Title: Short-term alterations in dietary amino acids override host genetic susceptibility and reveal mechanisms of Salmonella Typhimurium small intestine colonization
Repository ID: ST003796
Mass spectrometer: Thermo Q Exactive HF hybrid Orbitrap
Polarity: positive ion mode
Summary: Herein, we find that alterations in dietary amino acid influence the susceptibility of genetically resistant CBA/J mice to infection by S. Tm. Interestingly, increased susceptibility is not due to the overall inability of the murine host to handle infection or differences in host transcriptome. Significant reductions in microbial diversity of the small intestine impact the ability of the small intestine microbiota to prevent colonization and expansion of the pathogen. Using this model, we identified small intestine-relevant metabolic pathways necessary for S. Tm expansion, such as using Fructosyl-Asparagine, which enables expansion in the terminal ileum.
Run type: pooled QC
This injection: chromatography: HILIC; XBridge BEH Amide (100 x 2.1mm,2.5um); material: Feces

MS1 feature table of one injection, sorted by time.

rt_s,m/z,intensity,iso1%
413,329.1817,3.5e5,-
413,615.3248,3.2e5,-
413,361.2081,3.0e5,-
414,277.0897,2.7e6,-
414,229.1185,1.8e6,10
414,239.1028,9.5e5,-
414,317.1819,7.4e5,15
414,322.2125,6.2e5,-
414,280.0905,4.8e5,-
414,373.2810,4.5e5,-
414,269.1110,3.7e5,-
414,325.1486,3.5e5,-
414,298.1375,3.2e5,-
414,687.3825,2.9e5,-
416,510.3040,1.0e6,25
416,268.1269,7.4e5,-
416,228.1345,6.7e5,-
416,256.0816,6.6e5,-
416,348.1766,6.2e5,16
416,230.1137,5.6e5,-
416,278.1166,5.2e5,-
416,272.1341,4.7e5,-
416,391.2187,4.4e5,-
416,279.1011,4.4e5,-
416,354.2135,3.9e5,-
416,876.9508,3.4e5,104
416,255.1076,3.3e5,-
416,388.1350,3.0e5,-
417,219.1341,1.4e6,11
417,485.2512,6.8e5,40
417,401.2872,6.6e5,-
417,377.2144,5.8e5,-
417,301.1507,4.8e5,-
417,253.1660,4.6e5,-
417,407.2653,2.9e5,-
419,217.1297,2.3e6,8
419,290.1711,1.2e6,-
419,902.4827,1.1e6,78
419,902.7336,1.1e6,-
419,902.2319,5.2e5,85
419,389.2029,4.8e5,21
419,460.2396,4.2e5,-
419,421.2408,3.5e5,-
419,390.1872,3.2e5,-
419,283.1287,2.9e5,-
420,133.0739,2.5e6,5
420,423.2714,1.3e6,-
420,154.0587,1.3e6,-
420,206.1653,1.3e6,14
420,114.0662,9.2e5,-
420,136.0483,6.4e5,-
420,285.1281,5.9e5,-
420,320.1816,4.6e5,-
420,412.2452,3.6e5,43
420,264.1431,3.3e5,-
421,205.1184,1.6e6,-
421,367.2052,1.3e6,28
421,109.0760,1.1e6,-
421,375.1874,1.1e6,18
421,318.1660,8.4e5,26
421,771.3878,6.2e5,36
421,131.6936,5.6e5,-
421,132.4617,5.2e5,-
423,509.2761,1.5e6,32
423,132.0844,5.3e5,-
423,110.0269,3.7e5,-
423,132.0879,3.5e5,-
423,443.1806,3.3e5,-
423,461.2240,3.3e5,-
423,228.0980,3.1e5,-
424,145.0972,7.0e5,-
424,387.2712,5.9e5,-
424,411.2085,4.9e5,-
424,264.1013,4.7e5,-
424,147.0224,4.3e5,-
424,356.1199,4.1e5,23
424,521.8057,3.4e5,67
424,581.2929,3.4e5,35
424,246.1085,3.4e5,-
424,685.4605,3.3e5,47
424,550.2497,3.1e5,-
424,506.3341,2.9e5,-
426,232.1293,2.5e6,11
426,467.2502,1.7e6,25
426,632.3768,1.6e6,39
426,203.1027,1.5e6,-
426,442.2660,9.5e5,22
426,254.1119,8.4e5,-
426,471.2563,5.5e5,23
426,225.0983,4.2e5,-
426,400.2191,4.1e5,-
426,492.2390,3.9e5,-
426,279.1549,3.9e5,-
426,185.0922,3.8e5,-
426,298.1375,3.3e5,-
427,342.1661,2.4e6,15
427,704.3824,1.4e6,38
427,132.0657,1.3e6,-
427,387.2237,9.8e5,-
427,244.1405,9.2e5,-
427,464.2480,7.9e5,29
427,269.1244,7.2e5,-
427,334.0930,6.7e5,-
427,187.1079,6.6e5,-
427,402.2348,6.1e5,-
427,726.3640,5.8e5,41
427,331.1975,5.6e5,19
427,556.1552,5.4e5,-
427,315.1706,4.7e5,-
427,515.2826,4.5e5,17
427,409.2059,3.9e5,-
427,118.0611,3.9e5,-
427,230.1501,3.4e5,-
428,146.0813,1.3e6,6
428,294.1005,1.2e6,11
428,311.1237,9.4e5,-
428,212.1031,8.7e5,-
428,401.3122,6.1e5,-
428,259.0055,5.8e5,-
428,662.3984,5.5e5,32
428,840.5187,4.6e5,-
428,179.0486,4.2e5,-
428,465.2814,3.6e5,-
428,393.2495,3.3e5,-
428,709.9398,3.1e5,94
428,244.0929,3.1e5,-
428,348.0531,3.0e5,-
428,504.3179,3.0e5,-
429,374.2033,1.7e6,16
429,342.1559,1.7e6,16
429,373.2809,1.3e6,18
429,314.1709,1.1e6,-
429,303.1660,9.8e5,-
429,288.1554,7.2e5,16
429,259.0925,6.2e5,-
429,430.3024,6.0e5,19
429,396.1861,5.9e5,20
429,851.7108,5.5e5,58
429,851.4608,5.2e5,55
429,310.1392,5.1e5,-
429,357.2131,4.6e5,-
431,640.4392,1.4e6,39
431,658.4246,6.9e5,33
431,990.9847,4.5e5,85
431,110.0712,4.0e5,-
431,294.2177,3.7e5,-
431,458.2607,3.7e5,-
431,578.2615,3.3e5,-
432,348.1765,1.0e6,14
432,449.2237,6.2e5,22
432,269.1132,5.8e5,-
432,397.1706,4.7e5,-
432,914.4834,3.9e5,58
432,433.2292,3.2e5,-
432,534.2770,3.1e5,-
434,472.3242,1.7e6,22
434,203.1140,6.3e5,-
434,407.2654,4.8e5,24
434,388.2188,4.0e5,-
434,330.1659,3.9e5,-
435,401.2871,1.2e6,20
435,563.3173,7.3e5,61
435,470.3336,6.9e5,22
435,260.1606,6.8e5,-
435,320.1816,6.0e5,-
435,306.1658,4.5e5,-
435,188.0918,3.6e5,-
435,129.1022,3.3e5,-
435,270.1450,3.2e5,-
437,522.8062,4.1e5,44
437,413.2027,4.0e5,-
437,437.2391,3.7e5,-
437,169.0973,3.7e5,-
437,303.1240,2.9e5,-
438,359.2651,8.1e5,21
438,244.1292,7.6e5,10
438,587.8286,4.9e5,60
438,296.1243,4.1e5,-
438,419.2139,3.8e5,-
438,496.2878,3.3e5,22
438,688.3627,3.2e5,-
439,118.0862,9.1e5,-
439,587.4128,8.4e5,25
439,316.1503,6.2e5,-
439,343.1975,4.4e5,17
439,266.1864,4.2e5,-
439,159.0765,4.0e5,-
439,431.2136,3.4e5,-
439,670.3338,2.9e5,-
441,347.1924,1.7e6,12
441,376.1714,5.9e5,16
441,438.7506,4.7e5,-
441,275.1350,4.5e5,-
441,369.1746,4.4e5,-
441,340.1979,4.3e5,-
441,280.1535,4.2e5,-
441,757.3872,3.9e5,47
441,444.2090,3.6e5,-
441,280.1208,3.5e5,-
442,233.1133,1.6e6,-
442,366.2135,7.3e5,14
442,232.1292,5.9e5,-
442,244.1182,5.5e5,-
442,456.3181,4.5e5,26
442,705.4293,3.3e5,-
442,737.3765,2.9e5,-
444,966.0879,1.7e6,116
444,333.1768,1.0e6,15
444,276.1555,8.1e5,15
444,344.1340,7.3e5,17
444,283.1397,6.9e5,-
444,362.1920,6.1e5,-
444,303.1662,6.0e5,-
444,388.2191,5.6e5,-
444,977.0783,5.4e5,81
444,260.1239,5.0e5,-
444,216.1232,4.6e5,-
444,444.3180,4.1e5,-
444,70.0330,3.5e5,-
444,712.3775,3.4e5,-
445,205.1184,1.6e6,-
445,303.1180,1.4e6,14
445,148.0427,8.0e5,-
445,184.0718,7.0e5,-
445,288.1553,6.0e5,-
445,175.0714,5.2e5,-
445,522.2296,4.9e5,28
445,370.7279,3.2e5,-
445,234.1337,3.1e5,-
445,524.2453,2.9e5,-
446,373.2809,2.7e6,19
446,322.0798,2.4e6,10
446,112.0505,1.8e6,-
446,278.1415,4.4e5,-
446,344.0619,4.3e5,-
446,302.0988,3.4e5,-
446,601.2120,3.2e5,-
447,249.6737,1.4e6,27
447,329.1819,1.0e6,17
447,317.1820,5.4e5,-
447,433.1934,4.3e5,17
447,520.2613,3.2e5,-
447,243.1566,3.2e5,-
447,377.2033,3.0e5,-
449,256.0928,9.1e5,-
449,216.1344,7.4e5,-
449,236.1759,6.8e5,-
449,214.0823,6.5e5,-
449,200.1759,5.9e5,-
449,230.1137,5.5e5,-
449,533.2387,5.1e5,-
449,306.1660,5.0e5,-
449,128.0706,4.9e5,-
449,307.1001,4.4e5,-
449,277.1396,3.7e5,-
449,1033.5699,3.5e5,-
449,350.1018,3.4e5,-
449,530.3296,3.0e5,-
450,310.1397,1.1e6,-
450,347.1562,9.1e5,-
450,375.1874,6.6e5,17
450,405.2283,5.6e5,-
450,702.3569,5.3e5,50
450,264.1014,4.7e5,-
450,289.1507,3.6e5,-
450,246.1087,3.3e5,-
450,503.2443,3.1e5,-
450,807.8989,3.0e5,-
450,618.3461,3.0e5,41
450,315.1776,2.9e5,-
450,242.1023,2.9e5,-
451,401.2873,1.6e6,25
451,246.1450,1.4e6,12
451,320.1817,5.6e5,-
451,252.1708,5.0e5,-
451,560.3201,4.7e5,33
451,831.4934,4.6e5,37
451,232.1182,4.2e5,-
451,345.1769,3.2e5,-
451,450.2561,3.2e5,-
451,531.3506,3.2e5,-
451,331.1608,3.0e5,-
453,311.1238,2.1e6,14
453,414.1985,1.0e6,17
453,341.1820,9.0e5,16
453,460.3134,4.9e5,21
453,305.0844,4.7e5,-
453,189.1349,4.6e5,-
453,293.1134,3.9e5,-
453,272.1354,3.6e5,-
453,278.1378,3.6e5,-
453,373.2559,3.5e5,-
453,357.1769,3.2e5,-
453,300.1288,3.1e5,-
454,383.2039,5.5e5,15
454,388.2191,4.8e5,-
454,301.1506,3.3e5,-
456,191.1028,2.4e6,7
456,416.2869,1.8e6,21
456,499.2666,9.9e5,28
456,181.1337,9.0e5,-
456,233.1134,6.5e5,-
456,815.3872,6.4e5,51
456,609.3305,6.3e5,52
456,365.1392,5.3e5,-
456,524.8010,5.2e5,74
456,231.0977,4.6e5,-
457,362.0861,2.1e6,12
457,361.1719,9.4e5,14
457,458.3086,6.4e5,-
457,430.3026,6.3e5,22
457,368.1450,5.0e5,-
457,453.2821,5.0e5,31
457,152.0569,4.6e5,-
457,278.1095,3.8e5,-
459,873.5231,1.8e6,48
459,518.8060,6.3e5,55
459,559.3817,5.8e5,-
459,360.1876,4.3e5,-
459,437.2655,3.8e5,51
459,361.2081,3.6e5,-
459,458.3340,3.1e5,-
460,374.1824,1.0e6,-
460,265.0854,9.0e5,-
460,245.1134,6.7e5,10
460,370.1973,5.8e5,-
460,318.1660,4.1e5,-
462,300.1055,1.9e6,12
462,373.2810,1.7e6,19
462,387.2715,1.6e6,21
462,227.1027,1.0e6,11
462,304.1504,8.8e5,-
462,258.1102,7.3e5,-
462,262.1399,4.8e5,-
462,393.2498,3.6e5,-
462,345.1770,3.4e5,-
462,577.2220,3.4e5,-
462,367.1501,3.3e5,-
462,387.1881,3.0e5,-
462,218.1138,2.9e5,-
463,780.3886,1.9e6,32
463,286.1510,1.1e6,16
463,173.0923,9.0e5,-
463,584.3243,6.5e5,69
463,431.2130,6.3e5,-
463,334.1608,6.1e5,19
463,363.1873,5.3e5,-
463,247.1402,4.8e5,-
463,389.2032,4.3e5,-
463,391.2362,4.0e5,-
463,274.0923,3.1e5,-
463,477.2193,3.1e5,-
463,459.2560,3.1e5,-
465,252.1442,2.5e6,11
465,297.1082,1.4e6,14
465,362.1556,8.3e5,16
465,657.3202,5.5e5,36
465,816.4821,3.7e5,45
465,362.2291,3.5e5,31
465,232.1292,3.0e5,-
466,226.1187,4.7e5,-
466,405.1981,3.2e5,-
466,323.1266,3.1e5,-
468,472.7692,8.6e5,56
468,355.1974,3.9e5,-
468,302.1347,3.3e5,-
468,367.1611,3.2e5,-
469,201.0870,1.4e6,11
469,219.0976,1.4e6,8
469,602.2780,7.3e5,33
469,519.2409,5.6e5,30
469,515.2461,5.6e5,-
469,234.0874,4.8e5,-
469,390.1980,4.7e5,-
469,190.0975,4.6e5,-
469,541.3456,4.5e5,26
469,293.1455,4.0e5,-
469,547.2722,4.0e5,-
469,614.3876,3.6e5,48
470,267.1087,2.4e6,12
470,169.0585,1.2e6,-
470,688.4059,1.1e6,34
470,101.0711,9.5e5,-
470,326.1822,8.1e5,14
470,746.0715,5.4e5,98
470,642.2515,4.8e5,24
470,149.0577,4.6e5,-
470,490.1761,4.3e5,-
470,85.0288,3.6e5,-
470,413.1779,3.6e5,-
470,532.1438,3.5e5,-
472,359.2651,2.2e6,18
472,289.1506,9.6e5,-
472,446.2244,6.0e5,-
472,274.1397,5.8e5,-
472,256.0927,4.0e5,-
472,682.3511,3.7e5,-
472,171.0765,3.5e5,-
472,341.6794,3.4e5,-
472,554.2644,3.2e5,-
